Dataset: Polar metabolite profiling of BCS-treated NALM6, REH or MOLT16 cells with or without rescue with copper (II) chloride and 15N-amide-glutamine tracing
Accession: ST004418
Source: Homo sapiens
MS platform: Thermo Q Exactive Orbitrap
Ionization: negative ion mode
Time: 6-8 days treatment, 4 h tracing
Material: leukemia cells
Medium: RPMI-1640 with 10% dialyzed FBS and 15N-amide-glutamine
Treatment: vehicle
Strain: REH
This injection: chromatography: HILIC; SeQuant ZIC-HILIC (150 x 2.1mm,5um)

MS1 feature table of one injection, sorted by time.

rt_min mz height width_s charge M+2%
8.88 145.010 1.7e6 6 - -
8.88 71.014 1.6e6 7 - -
8.88 111.010 1.6e6 16 - -
8.88 101.025 1.6e6 10 - -
8.88 195.052 1.5e6 9 - -
8.88 89.025 1.4e6 7 - -
8.88 117.021 1.1e6 7 - -
8.88 365.993 1.0e6 4 1 -
8.88 269.015 9.7e5 4 - -
8.88 169.993 9.6e5 18 - -
8.88 125.026 8.8e5 7 - -
8.88 218.032 8.3e5 15 - -
8.88 191.038 8.1e5 9 - -
8.88 124.000 8.0e5 7 - -
8.88 352.057 7.8e5 4 - -
8.88 145.062 7.8e5 7 - -
8.88 208.987 7.7e5 15 - -
8.88 229.977 7.7e5 6 - -
8.88 179.021 7.6e5 7 - -
8.88 277.057 6.7e5 6 - -
8.88 235.047 6.5e5 6 - -
8.88 369.085 6.0e5 6 - -
8.88 249.026 5.7e5 4 - -
8.88 318.052 5.4e5 4 - -
8.88 233.067 5.0e5 7 - -
8.88 155.037 4.9e5 7 - -
8.88 128.001 4.7e5 15 - -
8.88 162.042 4.6e5 7 - -
8.88 141.021 4.3e5 7 - -
8.88 293.069 4.0e5 4 - -
8.88 187.023 4.0e5 9 - -
8.88 319.032 4.0e5 6 - -
8.88 238.979 3.9e5 4 - -
8.88 72.993 3.7e5 12 - -
8.88 664.119 3.7e5 6 - -
8.88 193.036 3.7e5 13 - -
8.88 562.954 3.6e5 4 - -
8.88 222.993 3.6e5 4 - -
8.88 382.966 3.4e5 4 - -
8.88 143.037 3.4e5 7 - -
8.88 123.010 3.2e5 9 - -
8.88 159.031 3.2e5 9 - -
8.88 185.988 3.2e5 7 - -
8.88 379.069 3.1e5 4 - -
8.88 373.045 3.1e5 6 - -
8.88 349.059 3.0e5 4 - -
8.88 201.042 3.0e5 9 - -
8.88 152.997 2.9e5 10 - -
8.88 167.000 2.8e5 12 - -
8.88 465.106 2.7e5 4 - -
8.88 325.059 2.5e5 6 - -
8.88 183.014 2.5e5 9 - -
8.88 226.013 2.4e5 6 - -
8.88 321.064 2.4e5 3 - -
8.88 174.042 2.4e5 7 - -
8.88 145.025 2.4e5 6 - -
8.88 190.042 2.3e5 7 - -
8.88 158.995 2.2e5 6 - -
8.88 229.036 2.2e5 10 - -
8.88 137.026 2.2e5 7 - -
8.88 293.052 2.2e5 4 - -
8.88 350.042 2.2e5 8 - -
8.88 409.080 2.1e5 4 - -
8.88 166.016 2.1e5 10 - -
8.88 220.047 2.1e5 6 - -
8.88 268.018 2.1e5 4 - -
8.88 411.096 2.0e5 4 - -
8.88 73.030 1.9e5 6 - -
8.88 381.032 1.8e5 4 - -
8.88 263.022 1.8e5 6 - -
8.88 279.036 1.8e5 11 - -
8.88 277.038 1.7e5 4 - -
8.88 275.042 1.7e5 3 - -
8.88 561.970 1.7e5 4 - -
8.88 316.117 1.7e5 10 - -
8.88 302.052 1.7e5 4 - -
8.88 351.012 1.7e5 4 - -
8.88 396.083 1.6e5 3 - -
8.88 295.886 1.6e5 6 - -
8.90 383.065 2.3e6 4 1 -
8.90 319.048 1.9e6 5 1 16
8.90 291.036 1.8e6 7 - -
8.90 256.096 1.7e6 12 - -
8.90 307.048 1.6e6 4 1 -
8.90 439.091 1.6e6 4 1 -
8.90 291.073 1.3e6 7 - -
8.90 272.089 1.2e6 13 1 -
8.90 371.020 9.3e5 5 - -
8.90 422.144 9.0e5 10 1 -
8.90 261.062 8.6e5 9 - -
8.90 380.064 7.4e5 6 1 82
8.90 563.949 7.2e5 4 1 -
8.90 357.068 6.8e5 7 1 -
8.90 247.047 6.1e5 6 - -
8.90 334.077 5.7e5 7 1 26
8.90 382.081 5.6e5 5 1 -
8.90 377.054 5.2e5 5 - -
8.90 409.099 5.2e5 4 - -
8.90 438.094 5.1e5 3 - -
8.90 287.041 4.9e5 6 - -
8.90 294.070 4.0e5 9 - -
8.90 284.042 3.8e5 6 - -
8.90 325.042 3.8e5 7 - -
8.90 578.949 3.7e5 4 - -
8.90 345.028 3.6e5 4 - -
8.90 226.050 3.2e5 14 - -
8.90 381.085 3.2e5 6 - -
8.90 345.068 2.9e5 7 - -
8.90 321.081 2.8e5 6 - -
8.90 283.265 2.7e5 13 1 -
8.90 293.177 2.5e5 10 - -
8.90 367.069 2.5e5 4 - -
8.90 335.017 2.4e5 6 - -
8.90 426.955 2.2e5 12 - -
8.90 451.091 2.1e5 6 - -
8.90 295.067 2.1e5 10 - -
8.90 379.089 2.1e5 5 - -
8.90 259.046 1.9e5 6 - -
8.90 362.054 1.7e5 5 - -
8.90 375.999 1.7e5 4 - -
8.90 320.063 1.7e5 7 - -
8.90 376.058 1.6e5 12 - -
8.90 324.065 1.5e5 6 - -
8.91 168.014 2.3e6 13 - -
8.91 203.021 6.2e5 15 - -
8.91 255.993 4.9e5 3 - -
8.91 171.031 2.6e5 9 - -
8.91 392.065 2.3e5 6 - -
8.91 233.031 2.2e5 7 - -
8.91 394.944 1.8e5 7 - -
8.91 167.006 1.8e5 12 - -
8.96 311.063 1.9e6 6 - -
8.96 291.036 1.8e6 5 - -
8.96 281.052 3.6e5 3 - -
8.96 226.014 3.0e5 7 - -
8.98 190.037 1.8e6 16 - -
8.98 309.047 9.0e5 6 - -
8.98 228.994 8.9e5 6 1 -
8.98 85.030 7.9e5 9 - -
8.98 255.993 7.9e5 6 - -
8.98 355.052 5.3e5 6 - -
8.98 168.985 3.0e5 6 - -
8.98 325.042 2.2e5 5 - -
9.00 130.016 1.4e6 7 - -
9.00 112.990 9.0e5 7 - -
9.00 83.014 4.3e5 9 - -
9.00 402.014 4.2e5 6 1 -
9.00 110.026 3.4e5 16 - -
9.00 319.032 3.1e5 6 - -
9.00 144.032 3.0e5 9 - -
9.00 148.035 2.9e5 16 - -
9.00 212.003 2.3e5 6 - -
9.00 564.953 1.9e5 11 - -
9.00 110.993 1.5e5 7 - -
9.02 335.063 6.3e5 7 - -
9.02 419.065 4.5e5 7 - -
9.02 445.044 1.7e5 7 - -
9.02 394.993 1.6e5 7 - -
9.03 435.079 1.4e6 7 1 13
9.03 245.031 1.4e6 7 - -
9.03 383.048 1.1e6 7 1 -
9.03 291.073 7.8e5 6 - -
9.03 168.045 5.9e5 7 - -
9.03 401.058 3.5e5 7 - -
9.03 281.471 1.9e5 6 - -
9.03 377.073 1.7e5 7 - -
9.03 142.016 1.7e5 15 - -
9.03 260.993 1.5e5 8 - -
9.05 272.090 1.1e6 6 - -
9.05 363.039 1.0e6 8 1 -
9.05 563.950 7.9e5 10 - -
9.05 247.047 4.8e5 9 - -
9.05 383.986 4.8e5 6 1 16
9.05 346.057 4.2e5 9 1 72
9.05 409.044 4.1e5 9 - -
9.05 408.060 3.7e5 9 - -
9.05 465.071 3.7e5 7 - -
9.05 379.033 3.4e5 7 1 -
9.05 333.028 2.5e5 9 - -
9.05 407.064 2.3e5 7 - -
9.05 698.080 2.1e5 12 1 -
9.05 304.061 2.1e5 7 - -
9.05 305.033 1.5e5 6 - -
9.10 338.017 2.4e5 3 - -
9.10 363.057 2.3e5 3 - -
9.12 349.059 2.4e6 3 1 -
9.12 245.031 1.8e6 4 1 -
9.12 540.055 1.7e6 3 - -
9.12 391.034 1.0e6 3 1 -
9.12 449.076 8.7e5 5 - -
9.12 333.068 6.6e5 9 - -
9.12 317.033 6.1e5 3 - -
9.12 348.063 5.5e5 6 - -
9.12 387.039 4.8e5 6 - -
9.12 389.034 3.8e5 6 - -
9.12 392.065 3.4e5 2 - -
9.12 278.999 3.3e5 3 - -
9.12 323.063 2.8e5 3 - -
9.12 390.038 2.6e5 8 - -
9.12 421.064 2.3e5 2 - -
9.12 448.079 2.1e5 2 - -
9.12 441.090 2.0e5 2 - -
9.12 346.047 1.6e5 3 - -
9.12 432.129 1.5e5 2 - -
9.13 334.077 5.5e5 6 - -
9.13 392.053 3.2e5 6 - -
9.15 261.062 7.2e5 6 - -
9.15 212.076 6.7e5 13 - -
9.15 321.047 5.0e5 6 - -
9.15 258.986 3.6e5 6 - -
9.15 362.043 2.9e5 7 - -
9.15 242.177 2.8e5 6 - -
9.15 229.987 2.6e5 7 - -
9.15 394.064 2.3e5 6 - -
9.15 302.044 2.0e5 6 - -
9.18 86.001 1.5e6 4 - -
9.18 308.982 6.4e5 6 - -
9.18 145.063 5.3e5 6 - -
9.18 302.036 5.1e5 6 - -
9.18 231.063 3.9e5 7 - -
9.20 128.050 1.6e6 12 - -
9.22 359.027 8.5e5 4 - -
9.22 303.466 5.9e5 3 - -
9.22 392.054 4.6e5 3 - -
9.22 276.988 3.4e5 3 - -
9.22 396.972 3.3e5 3 - -
9.25 406.009 2.4e6 29 - -
9.25 375.003 1.9e6 17 1 -
9.25 83.014 1.6e6 15 - -
9.25 131.037 1.4e6 25 - -
9.25 229.977 1.3e6 32 - -
9.25 456.088 9.9e5 7 - -
9.25 103.004 9.2e5 9 - -
9.25 365.037 9.1e5 8 - -
9.25 147.064 8.8e5 15 - -
9.25 379.053 8.1e5 7 - -
9.25 271.005 8.1e5 8 - -
9.25 350.050 7.5e5 10 - -
9.25 393.080 6.0e5 6 - -
9.25 317.052 5.7e5 6 - -
9.25 341.074 5.7e5 6 - -
9.27 143.000 2.4e6 22 - -
9.27 322.022 1.3e6 6 - -
9.27 154.016 1.2e6 13 - -
9.27 130.016 1.1e6 42 - -
9.27 301.044 8.7e5 6 - -
9.27 353.993 8.0e5 6 - -
9.27 549.060 6.1e5 20 - -
9.27 383.047 4.7e5 6 - -
9.30 607.940 1.3e6 19 1 12
9.30 169.993 1.1e6 12 - -
9.30 461.075 3.4e5 3 - -
9.30 398.095 3.0e5 3 - -
9.32 213.983 2.1e6 20 - -
9.32 393.014 1.3e6 16 - -
9.32 152.990 1.0e6 7 - -
9.32 201.022 9.9e5 9 - -
9.32 88.012 8.9e5 7 - -
9.32 354.065 7.2e5 10 - -
9.32 543.062 4.7e5 7 - -
9.32 472.056 4.1e5 4 - -
9.35 351.036 1.2e6 4 - -
9.35 359.027 9.0e5 4 - -
9.35 351.029 4.8e5 3 - -
9.36 341.110 1.7e5 13 - -
9.37 361.048 1.8e6 21 - -
9.37 128.001 7.7e5 9 - -
9.37 155.000 6.6e5 9 - -
9.37 550.061 4.8e5 7 - -
9.37 449.076 4.1e5 4 - -
9.39 389.014 1.3e6 21 1 -
9.39 334.077 8.8e5 39 - -
9.39 517.143 1.5e5 12 - -
9.39 85.030 2.4e6 32 - -
9.39 392.065 1.5e6 16 - -
9.39 363.039 1.2e6 4 - -
9.39 335.044 1.2e6 7 1 -
9.39 161.011 9.5e5 38 - -
9.39 73.030 9.0e5 16 - -
9.39 303.466 6.0e5 4 - -
9.39 394.017 5.1e5 4 - -
9.39 381.049 5.1e5 7 - -
9.39 231.063 5.0e5 6 - -
9.39 366.040 4.1e5 4 - -
9.42 131.048 1.8e6 12 - -
9.42 351.080 1.1e6 4 - -
9.42 374.054 9.4e5 12 - -
9.42 394.985 7.6e5 4 - -
9.42 396.970 5.5e5 5 - -
9.42 375.014 4.8e5 6 - -
9.42 366.969 3.9e5 4 - -
9.42 359.067 3.8e5 12 - -
9.42 362.992 3.7e5 4 - -
9.44 682.130 2.5e5 17 - -
9.44 423.080 1.7e5 15 - -
9.44 253.003 1.9e6 18 - -
9.44 157.015 1.2e6 20 - -
9.44 201.022 1.0e6 26 - -
9.44 437.021 7.1e5 22 - -
9.44 391.012 4.1e5 4 - -
9.44 438.022 3.8e5 4 - -
9.44 379.089 3.7e5 4 - -
9.46 362.052 1.8e5 22 - -
9.46 436.025 1.7e5 15 - -
9.47 272.090 1.8e6 39 - -
9.47 152.990 8.3e5 7 - -
9.47 535.076 7.8e5 13 1 -
9.47 333.068 7.6e5 31 - -
9.47 382.063 5.2e5 21 - -
9.47 341.072 4.8e5 6 - -
9.49 234.992 7.6e5 19 - -
9.49 381.982 6.2e5 26 - -
9.49 551.072 1.7e5 20 - -
9.49 447.060 1.6e5 10 - -
9.49 245.972 1.5e5 6 - -
9.49 292.068 6.2e5 15 - -
9.49 406.080 4.3e5 10 - -
9.51 571.054 1.4e6 3 1 -
9.51 335.044 1.0e6 5 - -
9.51 426.938 5.9e5 21 1 10
9.51 276.988 5.7e5 7 - -
9.51 260.993 4.6e5 3 - -
9.51 539.026 4.5e5 4 - -
9.51 229.987 3.8e5 6 - -
9.51 529.087 3.2e5 17 1 -
9.51 334.047 2.7e5 6 - -
9.51 327.034 1.8e5 23 - -
9.51 541.024 1.5e5 9 - -
9.52 364.991 1.2e6 12 - -
9.52 461.075 9.5e5 15 - -
9.52 197.008 7.2e5 12 - -
9.52 391.089 4.4e5 24 - -
9.52 303.466 3.5e5 4 - -
9.52 367.070 3.1e5 4 - -
9.52 420.077 2.9e5 4 - -
9.52 662.105 2.8e5 4 - -
9.54 161.047 6.6e5 9 - -
9.54 394.064 4.2e5 6 - -
9.54 389.034 4.0e5 13 - -
9.54 377.043 3.7e5 10 - -
9.54 398.095 3.7e5 13 - -
9.54 393.068 3.3e5 7 - -
9.54 391.069 3.0e5 24 - -
9.54 292.076 2.9e5 4 - -
9.54 314.053 2.7e5 4 - -
9.54 460.079 2.4e5 10 - -
9.54 382.966 2.2e5 4 - -
9.56 389.084 2.9e5 9 - -
9.56 155.000 7.1e5 9 - -
9.56 489.070 6.1e5 22 - -
9.56 732.139 5.7e5 7 - -
9.56 88.004 5.5e5 4 - -
9.56 407.013 3.9e5 25 - -
9.56 291.073 3.2e5 13 - -
9.56 249.027 2.9e5 4 - -
9.56 365.995 2.8e5 15 - -
9.56 235.047 2.5e5 12 - -
9.56 407.045 2.0e5 9 - -
9.56 290.991 1.7e5 9 - -
9.56 319.031 1.7e5 3 - -
9.56 337.091 1.7e5 4 - -
9.56 395.021 1.6e5 4 - -
9.58 321.047 2.0e6 20 1 -
9.59 393.049 2.3e6 42 - -
9.59 247.047 1.3e6 20 1 -
9.59 390.050 8.0e5 23 - -
9.59 133.016 6.8e5 16 - -
9.59 408.060 6.6e5 21 - -
9.59 88.988 6.3e5 44 - -
9.59 165.021 3.8e5 7 - -
9.59 690.172 3.6e5 15 1 -
9.59 102.020 3.5e5 33 - -
9.59 407.064 2.9e5 17 - -
9.59 407.084 2.8e5 6 - -
9.59 344.049 2.8e5 7 - -
9.59 278.053 2.7e5 5 - -
9.59 488.074 1.9e5 15 - -
9.59 303.037 1.8e5 7 - -
9.59 411.079 1.7e5 4 - -
9.59 281.052 1.7e5 4 - -
9.59 551.123 1.7e5 15 - -
9.59 427.073 1.5e5 12 - -
9.59 378.047 1.5e5 4 - -
9.61 344.061 1.2e6 11 - -
9.61 174.966 2.3e6 6 - -
9.61 335.043 2.1e6 3 1 -
9.61 317.033 1.0e6 13 - -
9.61 128.001 5.8e5 12 - -
9.61 175.009 5.0e5 6 - -
9.61 334.047 4.9e5 4 - -
9.61 322.079 4.0e5 10 - -
9.61 229.987 3.7e5 2 - -
9.61 259.978 3.7e5 4 - -
9.61 100.041 3.6e5 17 - -
9.61 384.079 3.2e5 6 - -
9.61 251.042 2.9e5 12 - -
9.61 350.977 2.8e5 12 - -
9.61 316.037 2.8e5 10 - -
9.61 129.024 2.7e5 6 - -
9.61 389.053 2.6e5 15 - -
